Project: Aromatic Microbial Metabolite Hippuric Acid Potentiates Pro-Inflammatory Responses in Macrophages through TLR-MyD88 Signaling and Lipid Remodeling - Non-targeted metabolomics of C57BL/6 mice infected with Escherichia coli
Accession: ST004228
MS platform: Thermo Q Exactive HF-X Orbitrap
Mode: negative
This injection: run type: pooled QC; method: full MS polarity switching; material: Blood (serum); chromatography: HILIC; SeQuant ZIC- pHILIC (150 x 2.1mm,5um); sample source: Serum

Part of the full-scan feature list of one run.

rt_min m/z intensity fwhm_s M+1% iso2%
1.46 311.2231 1.7e6 19 30 -
1.46 844.5732 1.5e6 18 50 -
1.46 200.1292 1.4e6 8 - -
1.46 433.0122 9.4e5 16 - -
1.46 870.5892 8.3e5 19 - -
1.46 220.1470 7.6e5 73 - -
1.46 756.5566 7.4e5 8 - -
1.46 698.4884 6.6e5 9 40 -
1.46 233.1548 6.5e5 15 - -
1.46 353.2337 6.5e5 15 - -
1.46 840.5412 6.0e5 15 - -
1.46 892.5726 4.2e5 13 - -
1.46 377.1969 4.0e5 15 - -
1.46 280.5967 3.5e5 8 - -
1.46 319.0260 2.4e5 15 - -
1.48 240.0632 1.2e6 17 - -
1.48 166.9937 7.0e5 22 - -
1.48 568.2689 5.7e5 10 - -
1.48 816.5415 4.2e5 15 68 -
1.48 198.1137 3.9e5 8 - -
1.48 241.1447 3.8e5 9 - -
1.48 235.1342 3.7e5 15 - -
1.48 427.1724 3.6e5 13 - -
1.48 299.1866 2.5e5 16 - -
1.50 279.1240 1.2e6 15 - -
1.50 300.0258 9.7e5 21 - -
1.50 85.0295 8.4e5 78 - -
1.50 389.2699 7.6e5 25 - -
1.50 697.4827 6.9e5 18 - -
1.50 335.0599 3.7e5 7 - -
1.50 333.2074 3.5e5 34 - -
1.50 869.5762 3.3e5 7 - -
1.50 92.0216 2.3e5 11 - -
1.50 197.1184 2.2e5 16 - -
1.51 619.2899 3.3e6 20 40 -
1.51 154.0999 9.0e5 10 - -
1.51 363.2180 9.0e5 9 24 -
1.51 595.2898 6.9e5 18 - -
1.51 309.2073 6.2e5 9 - -
1.51 301.0060 5.9e5 8 - -
